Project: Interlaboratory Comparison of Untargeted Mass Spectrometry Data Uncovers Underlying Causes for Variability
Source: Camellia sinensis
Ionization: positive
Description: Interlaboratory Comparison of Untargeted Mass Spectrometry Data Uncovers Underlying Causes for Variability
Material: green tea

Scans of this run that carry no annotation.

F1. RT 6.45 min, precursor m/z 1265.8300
mass/charge	Height
471.3459	26.1
472.3505	9.0
615.3914	5.0
633.3986	100.0
634.4030	40.1
635.4056	8.8

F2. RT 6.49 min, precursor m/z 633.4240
mass/charge	Height
471.3474	100.0
472.3507	34.1
473.3540	6.1
615.3868	5.4

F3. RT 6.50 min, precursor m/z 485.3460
mass/charge	Height
125.0961	32.8
157.1205	38.9
175.1504	26.7
189.1655	25.6
215.1438	26.8
233.1546	43.6
421.3097	45.2
423.3265	25.9
439.3190	89.2
451.3206	46.5
455.2409	39.4
467.3138	100.0
468.3156	26.7
469.3339	54.8

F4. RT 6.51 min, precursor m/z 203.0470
mass/charge	Height
91.0550	5.5
105.0708	4.7
107.0864	4.4
109.1013	4.4
119.0864	4.5
131.0493	27.2
133.1022	7.0
147.0451	100.0
147.1168	12.3
148.0484	11.3
159.0447	31.1
160.0488	5.1
175.0395	49.8
176.0430	8.1

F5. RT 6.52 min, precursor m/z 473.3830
mass/charge	Height
135.1195	13.8
137.0602	53.5
163.0754	21.4
189.0923	20.0
191.1816	29.5
225.1091	16.4
247.1709	14.8
285.2408	22.1
304.2640	100.0
305.2667	18.7
358.1613	13.6
437.3430	13.7
439.2491	12.3
455.3522	20.0

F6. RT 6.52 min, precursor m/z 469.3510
mass/charge	Height
137.0607	19.4
175.1507	15.3
191.1804	13.0
217.1622	12.3
235.1705	23.2
284.2354	38.9
285.1850	20.8
405.3156	23.1
421.3113	12.8
433.3112	45.6
434.3153	13.4
451.3215	100.0
452.3253	39.7
453.3371	21.8

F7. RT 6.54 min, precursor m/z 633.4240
mass/charge	Height
189.1639	4.7
425.3414	4.3
471.3470	32.1
472.3508	10.4
615.3900	100.0
616.3926	40.7
617.3945	10.0

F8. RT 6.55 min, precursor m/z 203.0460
mass/charge	Height
95.0860	18.0
105.0708	21.4
107.0863	18.4
109.1023	22.2
119.0862	33.3
121.1030	15.9
131.0493	36.3
133.1026	31.5
147.0444	100.0
147.1173	64.0
148.1224	13.3
159.0449	34.9
161.1332	18.8
175.0399	55.7

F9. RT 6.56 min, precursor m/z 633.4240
mass/charge	Height
189.1644	5.2
425.3409	5.7
471.3470	62.8
472.3502	23.8
615.3886	100.0
616.3923	43.7
617.3947	8.6

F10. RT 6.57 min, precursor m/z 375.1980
mass/charge	Height
137.0598	14.0
163.0745	7.0
193.1205	5.0
288.1687	4.6
301.1783	17.4
305.1739	10.2
315.1580	6.7
343.1889	30.4
344.1932	8.5
345.2036	100.0
346.2071	23.2
359.2178	14.8
360.2280	22.0
361.2307	4.4

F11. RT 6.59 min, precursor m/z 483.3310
mass/charge	Height
205.1585	8.4
217.1585	9.8
235.1696	32.1
331.1908	24.4
421.3105	14.2
437.3052	13.8
439.3196	24.6
440.3234	8.6
449.3041	26.3
450.3094	7.8
465.2990	10.0
467.3153	100.0
468.3186	29.4
469.3294	28.7

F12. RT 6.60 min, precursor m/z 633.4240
mass/charge	Height
189.1647	5.4
425.3409	4.5
471.3466	64.9
472.3498	24.0
473.3525	4.0
615.3887	100.0
616.3919	41.2
617.3959	11.2

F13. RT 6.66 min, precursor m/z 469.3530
mass/charge	Height
233.1543	4.6
235.1698	6.4
405.3161	5.7
423.3259	4.7
433.3101	8.8
439.3211	21.8
440.3241	7.6
451.3212	100.0
452.3250	34.5
453.3276	6.0

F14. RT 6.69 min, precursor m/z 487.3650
mass/charge	Height
187.1485	38.8
189.1638	37.2
233.1539	57.0
234.1576	38.6
235.1693	58.8
261.1491	33.9
262.1529	44.1
317.2110	43.3
405.3137	35.9
422.3130	37.5
423.3243	52.5
451.3190	33.5
468.3190	100.0
469.3264	75.7

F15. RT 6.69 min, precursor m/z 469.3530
mass/charge	Height
233.1541	4.9
405.3151	5.6
423.3256	4.7
433.3109	8.5
439.3215	23.2
440.3238	7.5
451.3213	100.0
452.3249	33.1
453.3276	7.1

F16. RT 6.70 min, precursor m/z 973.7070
mass/charge	Height
485.3254	5.6
486.3301	10.5
487.3417	100.0
488.3452	77.6
489.3479	21.4

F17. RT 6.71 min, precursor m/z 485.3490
mass/charge	Height
187.1491	33.4
191.1436	20.6
205.1594	15.7
215.1431	18.0
219.1390	42.2
233.1543	59.0
261.1493	57.2
315.1960	16.0
421.3106	39.4
439.3212	19.7
449.3055	18.2
467.3159	100.0
468.3195	33.8
469.3282	19.1

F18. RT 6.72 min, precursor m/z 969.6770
mass/charge	Height
485.3264	100.0
486.3297	32.3
487.3405	37.7
488.3441	8.1

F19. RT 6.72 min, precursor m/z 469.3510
mass/charge	Height
189.1646	4.6
235.1682	5.6
405.3155	5.7
423.3249	5.0
433.3074	10.8
439.3223	21.7
440.3239	8.5
451.3210	100.0
452.3229	36.2
453.3260	5.9

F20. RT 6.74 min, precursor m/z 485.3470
mass/charge	Height
187.1485	26.0
189.1646	16.3
191.1441	16.0
215.1435	20.3
219.1388	36.7
233.1540	52.8
261.1487	54.1
421.3104	39.3
439.3211	18.8
449.3053	26.0
467.3162	100.0
468.3182	37.9
469.3307	65.5
470.3336	17.4

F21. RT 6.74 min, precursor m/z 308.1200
mass/charge	Height
281.1179	4.9
293.0812	100.0
294.0843	21.1

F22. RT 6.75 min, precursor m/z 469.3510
mass/charge	Height
125.0971	9.2
137.0602	5.6
177.0555	12.1
233.1550	5.8
329.1389	6.8
405.3125	5.3
423.3252	6.9
433.3110	8.2
439.3188	22.3
440.3240	8.6
450.3077	6.9
451.3205	100.0
452.3219	34.3
453.3288	10.8

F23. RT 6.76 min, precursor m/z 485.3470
mass/charge	Height
187.1472	15.9
189.1658	13.0
191.1443	10.3
215.1438	13.1
219.1403	15.8
233.1543	34.2
235.1710	7.3
261.1496	31.9
421.3091	21.6
439.3185	8.9
449.3054	22.5
467.3156	100.0
468.3204	33.9
469.3245	18.0

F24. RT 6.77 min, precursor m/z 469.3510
mass/charge	Height
125.0972	7.4
137.0609	7.2
177.0549	9.0
189.0913	8.1
404.3079	9.0
405.3175	14.2
422.3150	9.0
423.3231	15.0
433.3083	15.1
439.3181	20.5
450.3080	22.2
451.3199	100.0
452.3242	27.5
453.3341	25.3

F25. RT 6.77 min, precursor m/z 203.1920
mass/charge	Height
81.0698	21.1
95.0870	25.6
105.0703	40.8
107.0854	26.1
109.1012	33.8
119.0852	45.0
121.1015	19.0
123.1188	11.3
133.1027	43.9
147.0447	13.7
147.1179	100.0
148.1216	13.1
159.0450	8.8
161.1332	39.8

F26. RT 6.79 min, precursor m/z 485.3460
mass/charge	Height
175.1488	34.6
187.1482	26.5
191.1807	47.6
215.1439	31.9
233.1548	100.0
235.1696	20.7
237.1478	47.0
243.1395	32.1
261.1498	76.5
451.3214	32.6
467.3143	76.3
468.3190	35.5
469.3297	54.8
470.3325	19.6

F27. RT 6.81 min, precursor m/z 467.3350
mass/charge	Height
137.0599	14.4
175.1490	15.8
189.0912	37.4
217.1595	13.2
259.1686	20.7
283.0602	24.0
295.0601	41.9
301.2138	12.0
405.3150	37.0
421.3096	12.1
423.3249	24.5
433.3107	26.9
451.3203	100.0
452.3216	26.9

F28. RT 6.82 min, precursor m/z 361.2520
mass/charge	Height
137.0610	76.1
203.0711	11.3
209.1134	27.7
214.0750	13.9
233.0496	74.8
238.9961	45.8
245.1501	11.0
254.0188	100.0
255.0232	16.8
278.1356	11.1
315.2315	94.2
316.2330	23.5
329.2076	64.7
330.2117	16.9

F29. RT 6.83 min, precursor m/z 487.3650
mass/charge	Height
173.1331	17.5
175.1489	39.5
187.1487	21.3
191.1801	57.1
215.1434	27.1
233.1542	100.0
234.1570	16.8
237.1494	50.1
243.1384	33.4
251.1647	15.0
261.1491	75.0
451.3207	13.8
469.3315	45.9
470.3346	15.6

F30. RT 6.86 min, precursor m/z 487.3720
mass/charge	Height
173.1331	18.1
175.1490	37.7
187.1487	21.1
191.1801	55.5
215.1435	26.2
233.1543	100.0
234.1577	16.1
237.1492	50.0
243.1385	32.8
251.1649	14.5
261.1491	74.7
451.3206	13.7
469.3317	45.0
470.3354	14.8

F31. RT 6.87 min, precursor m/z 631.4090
mass/charge	Height
451.3208	4.5
469.3318	100.0
470.3352	34.0
471.3408	8.0

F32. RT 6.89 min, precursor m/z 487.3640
mass/charge	Height
173.1331	17.4
175.1488	36.8
187.1491	18.3
191.1801	57.4
215.1436	25.0
233.1541	100.0
234.1573	17.7
237.1486	48.4
243.1385	30.5
251.1649	17.4
261.1490	78.1
262.1525	14.7
469.3309	45.1
470.3331	15.1

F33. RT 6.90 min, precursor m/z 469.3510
mass/charge	Height
137.0606	13.2
175.1481	19.0
201.1640	13.8
233.1551	17.5
235.1700	23.1
405.3110	11.5
423.3241	20.0
433.3104	34.0
435.3271	13.2
439.3225	15.5
451.3216	100.0
452.3244	30.2
453.3330	26.2
454.3398	11.5

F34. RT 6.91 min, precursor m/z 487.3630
mass/charge	Height
175.1492	40.9
187.1488	17.8
191.1800	68.0
215.1438	20.5
233.1542	100.0
234.1575	17.0
235.1693	18.9
237.1493	36.2
243.1378	24.7
251.1654	24.3
261.1490	81.8
262.1523	16.4
279.1604	16.2
469.3321	42.0

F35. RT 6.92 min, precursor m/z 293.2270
mass/charge	Height
69.0701	21.7
81.0704	6.7
93.0721	4.1
107.0867	15.1
109.0655	8.2
109.1015	7.9
123.1179	46.9
124.1212	5.5
125.0975	37.3
151.1127	100.0
152.1164	11.1
277.2173	4.4

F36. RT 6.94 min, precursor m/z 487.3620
mass/charge	Height
175.1486	7.7
191.1799	12.6
215.1435	4.8
233.1536	20.2
237.1487	10.2
243.1386	7.4
257.1518	100.0
261.1495	16.3
279.1589	4.1
451.3238	4.4
469.3304	11.4

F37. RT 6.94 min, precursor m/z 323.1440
mass/charge	Height
123.0447	100.0
124.0483	7.8
147.0450	10.3
189.0918	24.3
190.0955	4.2

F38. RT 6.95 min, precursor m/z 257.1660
mass/charge	Height
107.0854	7.9
133.1005	11.2
136.9322	100.0
145.1007	9.8
159.1169	24.9
163.0766	9.0
173.1328	19.3
185.1345	8.0
199.1493	8.3
241.1935	14.9

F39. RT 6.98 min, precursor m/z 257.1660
mass/charge	Height
131.0860	8.7
133.1030	13.5
136.9321	100.0
145.1013	11.4
147.1191	11.8
157.1025	11.6
159.1182	34.3
163.0784	11.1
171.1171	8.6
173.1365	13.7
189.0914	10.6
193.0512	17.5
199.1473	11.9
241.1970	13.0

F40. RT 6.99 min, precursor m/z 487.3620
mass/charge	Height
175.1486	4.6
189.0920	5.0
233.1536	7.9
237.1487	5.1
261.1485	7.4
269.0441	4.8
351.1238	4.5
439.3200	28.7
440.3237	9.3
451.3208	45.3
452.3243	14.7
469.3306	100.0
470.3349	35.6
471.3379	7.8

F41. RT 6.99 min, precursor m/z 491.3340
mass/charge	Height
109.1015	17.3
137.0248	15.2
137.0602	79.6
138.0623	15.3
163.0753	18.3
179.0720	34.9
189.0910	17.8
257.1516	100.0
335.2047	16.4
463.2046	26.0
472.3380	28.1
474.3069	17.7
476.2945	14.2
476.3525	34.9

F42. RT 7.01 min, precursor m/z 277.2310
mass/charge	Height
79.0546	20.7
81.0699	20.8
93.0705	53.6
95.0860	21.9
107.0863	57.4
109.1019	18.1
121.1017	78.0
133.1018	20.2
135.1179	100.0
137.0603	29.1
147.1175	15.1
149.1335	52.4
163.1489	14.6
259.2054	14.9

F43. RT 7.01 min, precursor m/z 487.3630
mass/charge	Height
175.1482	5.3
191.1797	5.5
233.1541	11.3
237.1484	6.4
261.1480	6.3
439.3206	25.4
440.3248	10.5
451.3206	43.4
452.3224	14.4
453.3263	4.6
469.3317	100.0
470.3343	33.3
471.3376	8.2

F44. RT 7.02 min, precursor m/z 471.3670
mass/charge	Height
135.1174	26.6
149.1331	23.4
173.1337	27.1
177.1644	22.2
201.1648	22.5
233.1552	21.2
237.1492	63.8
277.1793	35.8
305.2111	23.5
407.3310	23.8
435.3261	50.5
441.3367	43.4
453.3372	100.0
454.3397	36.1

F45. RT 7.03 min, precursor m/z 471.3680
mass/charge	Height
135.1180	30.6
149.1336	27.7
173.1334	30.6
189.1643	23.4
201.1644	27.0
203.1798	23.5
237.1492	65.7
277.1805	41.6
305.2120	25.3
407.3305	27.2
435.3257	50.8
441.3368	47.9
453.3367	100.0
454.3399	34.5

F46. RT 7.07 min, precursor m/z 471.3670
mass/charge	Height
107.0862	44.4
125.0966	82.8
137.0609	43.6
177.0552	85.0
191.1789	58.2
201.1650	44.1
237.1480	40.2
259.1688	40.0
277.1806	45.0
329.1384	54.0
435.3264	39.0
437.3415	34.1
453.3369	100.0
454.3398	41.8

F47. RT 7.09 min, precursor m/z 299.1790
mass/charge	Height
107.0863	9.8
109.1027	9.6
119.0853	15.8
123.1192	8.5
135.1186	15.1
145.1034	11.6
151.1124	13.6
159.1164	10.1
199.1468	10.1
257.1532	8.7
259.1715	9.7
283.2000	12.8
283.2230	100.0
284.2274	16.9

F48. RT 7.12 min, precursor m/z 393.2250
mass/charge	Height
137.0610	5.1
149.0240	47.9
150.0280	4.5
177.0535	5.3
203.0691	16.3
205.0866	16.2
213.0904	14.2
319.1334	5.3
337.1437	100.0
338.1482	25.9
339.1490	4.2
355.1877	8.0

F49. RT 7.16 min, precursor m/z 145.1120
mass/charge	Height
91.0550	14.6
103.9559	17.5
105.0707	100.0
105.9534	7.0
106.0745	7.6
115.0545	6.9
117.0703	48.1
118.0746	5.0
119.0862	5.5
128.0635	7.3
129.0697	15.6
130.0782	69.3
131.0818	9.5
143.0863	24.1

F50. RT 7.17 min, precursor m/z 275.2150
mass/charge	Height
81.0704	13.4
93.0706	20.4
105.0709	16.6
107.0862	21.6
119.0864	24.1
121.1018	25.1
133.1020	29.1
135.1174	30.3
137.0604	100.0
145.1027	11.6
147.1170	30.9
149.1330	16.0
159.1164	13.3
257.1900	14.5

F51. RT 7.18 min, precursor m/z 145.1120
mass/charge	Height
91.0550	16.6
103.9563	5.8
105.0705	100.0
106.0735	8.3
115.0549	6.4
117.0706	47.0
118.0734	5.7
128.0624	6.2
129.0699	14.5
130.0787	72.4
131.0821	9.4
143.0859	26.3

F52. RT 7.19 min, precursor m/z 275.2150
mass/charge	Height
93.0707	30.4
105.0706	24.2
107.0856	26.7
119.0871	26.3
121.1021	43.9
133.1015	44.6
135.1177	51.2
137.0603	100.0
145.1017	17.9
147.1172	46.7
149.1333	26.7
159.1173	19.2
161.1335	19.6
257.1906	26.1

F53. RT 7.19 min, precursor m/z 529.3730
mass/charge	Height
137.0613	43.4
187.1462	25.5
189.1635	26.5
217.1555	27.6
233.1519	51.0
315.1949	36.3
375.2164	28.2
405.3173	24.8
423.3247	29.7
433.3132	29.7
451.3215	72.5
469.3323	100.0
470.3341	45.7
511.3382	28.4

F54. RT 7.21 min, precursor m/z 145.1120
mass/charge	Height
91.0550	14.0
103.0551	5.6
103.9564	12.1
105.0709	100.0
106.0749	8.7
115.0559	7.2
117.0709	41.5
118.0724	5.4
119.0860	5.1
128.0626	6.4
129.0709	17.1
130.0783	76.3
131.0824	8.6
143.0856	25.5

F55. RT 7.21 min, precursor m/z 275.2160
mass/charge	Height
93.0705	35.0
95.0859	35.5
105.0703	48.7
107.0865	48.7
119.0860	68.0
121.1009	64.3
133.1017	100.0
135.1173	69.0
137.0604	96.4
147.1170	86.4
149.1331	50.0
159.1172	43.2
173.1325	30.5
257.1904	47.1

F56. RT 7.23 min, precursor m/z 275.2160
mass/charge	Height
93.0705	21.5
105.0706	23.1
107.0863	28.1
119.0857	37.1
121.1020	32.2
133.1010	65.3
135.1179	42.2
137.0605	100.0
145.1018	25.8
147.1186	35.3
149.1344	28.5
161.1341	23.7
195.9312	27.3
257.1909	33.0

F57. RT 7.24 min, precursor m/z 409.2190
mass/charge	Height
137.0597	12.5
175.1132	9.3
189.0918	100.0
190.0959	14.2
207.1001	23.2
215.1068	10.0
297.0779	11.1
335.1270	6.6
337.1437	8.4
353.1388	52.0
354.1427	9.9
391.1898	27.6
392.1929	9.1
393.1706	13.0

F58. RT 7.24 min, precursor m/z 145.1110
mass/charge	Height
91.0549	33.7
103.0549	9.6
103.9564	80.6
105.0709	100.0
105.9534	36.3
106.0745	9.0
115.0544	12.9
117.0697	57.6
119.0858	18.0
128.0610	8.0
129.0697	28.3
130.0779	67.4
131.0835	17.7
143.0852	19.5

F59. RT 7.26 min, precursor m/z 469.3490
mass/charge	Height
95.0858	7.4
109.1031	9.3
137.0609	26.9
177.0546	10.1
233.1542	12.8
235.1671	7.9
405.3125	10.2
423.3204	8.7
433.3063	8.6
435.3252	7.7
451.3199	100.0
452.3245	27.7
453.3347	56.0
454.3365	20.4

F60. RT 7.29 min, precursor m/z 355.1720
mass/charge	Height
147.0451	12.7
153.0556	97.9
154.0591	9.5
179.0707	10.8
189.0919	100.0
190.0950	13.9
215.1065	6.3

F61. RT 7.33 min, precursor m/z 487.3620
mass/charge	Height
137.0601	11.7
149.1339	19.6
233.1546	9.3
261.1857	7.3
279.1576	5.4
307.1909	26.2
308.1954	5.2
333.2057	20.1
423.3253	6.3
441.3025	6.8
469.3315	100.0
470.3331	37.6
471.3027	7.8
471.3325	6.9

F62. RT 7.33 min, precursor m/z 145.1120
mass/charge	Height
91.0547	31.0
103.0565	8.9
103.9556	98.7
105.0703	100.0
105.9541	35.8
106.0731	9.3
115.0544	16.5
117.0709	74.7
119.0856	43.4
127.0548	20.3
129.0693	23.6
130.0783	66.2
131.0813	11.2
143.0858	15.4

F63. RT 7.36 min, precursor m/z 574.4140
mass/charge	Height
137.0614	100.0
179.0709	56.3
209.1142	54.9
313.2683	56.0
373.1977	43.7
543.2975	83.1
560.3411	46.2

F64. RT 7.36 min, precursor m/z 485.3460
mass/charge	Height
173.1335	14.0
187.1484	26.4
205.1592	13.6
215.1436	30.6
233.1541	100.0
234.1570	18.7
237.1491	27.0
243.1383	39.4
261.1486	71.5
262.1523	15.2
421.3094	13.5
439.3204	16.9
467.3157	51.2
468.3182	17.1

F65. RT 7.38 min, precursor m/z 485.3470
mass/charge	Height
173.1329	13.5
187.1484	24.4
207.1741	11.6
215.1436	28.8
233.1538	100.0
234.1577	17.2
237.1489	27.9
243.1382	35.4
261.1489	72.4
262.1520	14.1
421.3099	14.0
439.3203	18.3
467.3154	53.6
468.3189	19.2

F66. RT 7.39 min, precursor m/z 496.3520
mass/charge	Height
104.1080	65.7
105.1111	4.4
184.0740	100.0
185.0769	6.1
315.1551	4.8
478.3293	31.1
479.3324	8.6

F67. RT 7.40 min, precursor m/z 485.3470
mass/charge	Height
173.1330	13.3
187.1485	25.0
189.1638	11.1
215.1439	30.9
233.1540	100.0
234.1573	15.3
237.1495	28.5
243.1386	38.2
261.1487	72.7
262.1518	14.8
421.3100	13.4
439.3217	17.6
467.3151	54.1
468.3195	17.6

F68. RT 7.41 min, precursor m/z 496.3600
mass/charge	Height
104.1077	65.2
184.0740	100.0
185.0765	6.2
478.3297	27.9
479.3305	7.3

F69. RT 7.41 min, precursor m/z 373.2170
mass/charge	Height
107.0492	18.8
137.0593	22.0
191.1048	14.8
207.1008	16.6
225.1120	27.3
231.1774	15.9
305.0818	15.6
320.1044	39.3
321.1133	35.3
333.1127	14.4
343.1882	32.8
347.1639	100.0
348.1676	25.1
361.1422	50.5

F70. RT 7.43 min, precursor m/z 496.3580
mass/charge	Height
104.1079	63.8
105.1101	6.0
137.0589	5.3
184.0741	100.0
185.0769	5.6
259.1679	5.8
313.2751	4.1
315.1566	10.7
478.3287	35.5
479.3345	7.0
480.3649	4.9

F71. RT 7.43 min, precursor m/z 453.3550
mass/charge	Height
95.0875	22.8
107.0861	16.8
109.1001	20.3
137.0612	53.0
187.1492	30.5
189.1626	28.3
201.1644	16.7
282.2780	26.5
299.1989	18.0
389.3178	17.6
395.2959	20.9
407.3338	59.6
435.3249	100.0
436.3271	37.3

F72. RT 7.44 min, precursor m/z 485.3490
mass/charge	Height
137.0599	41.2
173.1331	18.8
189.1645	20.7
215.1437	44.4
217.1614	15.7
233.1551	100.0
234.1572	23.7
237.1489	30.1
243.1382	33.9
261.1488	68.5
467.3125	69.4
468.3162	33.3
469.2966	17.7
469.3290	27.5

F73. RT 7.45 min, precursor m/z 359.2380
mass/charge	Height
137.0628	100.0
161.1327	29.2
179.0752	27.0
193.0853	32.8
193.1196	41.8
203.1057	30.3
207.1007	50.3
231.1034	32.5
313.2155	41.1
327.1929	46.5

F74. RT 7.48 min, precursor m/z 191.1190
mass/charge	Height
95.0850	7.4
107.0858	8.2
121.0985	10.1
121.1064	9.0
131.0863	59.8
133.1006	9.8
135.0448	46.1
135.1182	13.0
138.0670	61.7
149.1324	9.1
151.0545	21.1
159.0814	100.0
160.0867	14.8
173.1314	8.5

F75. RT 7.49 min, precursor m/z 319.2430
mass/charge	Height
131.0497	14.3
137.0608	100.0
138.0638	8.6
145.0655	4.9
163.0763	71.6
164.0799	8.7
177.0916	23.0
191.1077	4.7
261.1852	18.9

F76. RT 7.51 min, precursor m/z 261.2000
mass/charge	Height
131.0500	12.4
137.0606	30.3
145.0658	13.5
159.0808	6.9
163.0765	100.0
164.0797	12.5
173.0971	4.5
177.0918	69.4
178.0950	8.1
191.1070	20.3
229.1593	7.3

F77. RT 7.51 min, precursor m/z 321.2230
mass/charge	Height
131.0499	15.4
137.0606	100.0
138.0639	9.1
145.0656	5.4
163.0763	73.6
164.0795	8.6
177.0917	20.6
261.1853	19.9
262.1880	4.1

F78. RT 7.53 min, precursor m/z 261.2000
mass/charge	Height
131.0491	12.5
137.0603	29.0
145.0659	12.0
151.0760	4.2
159.0807	6.1
163.0763	100.0
164.0795	12.8
173.0971	4.2
177.0920	64.7
178.0962	7.2
191.1071	16.4
229.1597	5.9

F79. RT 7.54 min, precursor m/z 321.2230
mass/charge	Height
103.0556	5.2
131.0500	14.4
137.0605	100.0
138.0637	9.5
163.0765	69.3
164.0795	8.3
177.0921	18.9
191.1068	4.5
261.1854	21.4

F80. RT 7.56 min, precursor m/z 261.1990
mass/charge	Height
95.0866	4.5
131.0498	14.5
136.9316	7.7
137.0608	33.6
145.0654	12.9
159.0822	5.1
163.0763	100.0
164.0783	12.3
177.0919	59.0
178.0950	7.1
191.1066	8.3
229.1590	5.3

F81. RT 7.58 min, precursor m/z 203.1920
mass/charge	Height
81.0699	13.0
93.0705	10.6
95.0863	35.7
105.0705	47.8
107.0859	23.3
109.1020	32.0
119.0866	40.1
121.1029	29.0
123.1186	10.2
133.1022	30.1
147.1173	100.0
148.1210	15.2
161.1333	43.4
175.1484	11.3

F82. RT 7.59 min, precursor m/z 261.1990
mass/charge	Height
107.0823	7.1
131.0517	19.9
136.9318	24.0
137.0603	27.7
145.0635	14.4
147.1165	7.9
163.0762	100.0
164.0803	8.5
177.0924	71.5
178.0951	15.2
191.1072	13.0
203.1815	9.8
229.1548	13.5
243.2149	9.4

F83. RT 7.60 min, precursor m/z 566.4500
mass/charge	Height
199.1807	8.9
227.1759	38.4
295.2381	9.8
340.2605	96.5
341.2634	20.9
408.3229	13.3
425.3490	30.8
426.3521	8.2
453.3439	100.0
454.3469	29.2
521.4061	10.5
527.3371	7.1
538.4330	21.9
539.4362	7.8

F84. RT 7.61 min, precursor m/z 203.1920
mass/charge	Height
81.0711	16.3
93.0711	16.0
95.0857	43.6
105.0712	42.8
107.0863	28.8
109.1019	31.3
119.0866	42.7
121.1021	32.0
123.1175	31.4
133.1023	41.0
135.1173	23.6
147.1177	100.0
161.1333	39.1
175.1481	14.7

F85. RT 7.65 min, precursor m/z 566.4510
mass/charge	Height
199.1808	10.3
227.1762	40.6
295.2383	10.4
340.2603	99.2
341.2632	21.7
408.3219	12.4
425.3494	29.6
426.3522	8.3
453.3443	100.0
454.3476	29.6
521.4065	9.5
527.3370	21.0
538.4332	22.3
539.4355	7.9

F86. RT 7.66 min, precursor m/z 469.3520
mass/charge	Height
109.1010	26.4
137.0603	100.0
189.1640	36.9
217.1592	25.2
235.1708	30.5
302.6885	35.3
311.1285	39.5
317.1735	30.1
407.3299	71.4
425.3378	43.7
435.3226	59.2
451.3187	86.8
452.3260	33.7
453.3343	59.3

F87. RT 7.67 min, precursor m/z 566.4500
mass/charge	Height
199.1810	10.0
227.1758	41.5
295.2383	10.0
340.2596	100.0
341.2628	21.0
408.3223	13.3
425.3487	29.8
426.3517	8.3
453.3438	99.9
454.3464	30.9
521.4057	9.2
527.3361	7.3
538.4318	24.0
539.4357	8.1

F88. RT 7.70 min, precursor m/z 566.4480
mass/charge	Height
199.1805	11.3
227.1758	36.2
295.2383	9.8
317.1723	14.5
340.2599	100.0
341.2622	21.4
408.3225	11.0
425.3489	32.1
453.3437	99.0
454.3450	28.2
521.4056	12.2
527.3347	17.1
537.3187	16.8
538.4338	19.7

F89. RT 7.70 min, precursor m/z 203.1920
mass/charge	Height
81.0707	16.6
95.0864	35.0
105.0706	60.8
107.0867	22.5
109.1021	38.2
119.0862	49.0
121.1025	31.8
133.1014	29.7
135.1176	18.6
147.1180	100.0
148.1215	14.8
149.1329	14.6
161.1329	46.9
175.1475	14.0

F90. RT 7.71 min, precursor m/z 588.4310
mass/charge	Height
137.0643	44.8
234.9103	57.4
301.2394	37.4
449.1036	33.6
467.0752	100.0
467.0985	40.0
507.3051	58.4

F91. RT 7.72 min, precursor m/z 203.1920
mass/charge	Height
81.0704	11.3
83.0861	7.9
95.0863	27.4
105.0705	64.7
107.0867	14.8
109.1018	24.3
119.0862	45.2
121.1020	27.0
133.1019	31.8
147.1178	100.0
148.1214	13.2
161.1332	47.9
162.1373	7.5
175.1486	11.8
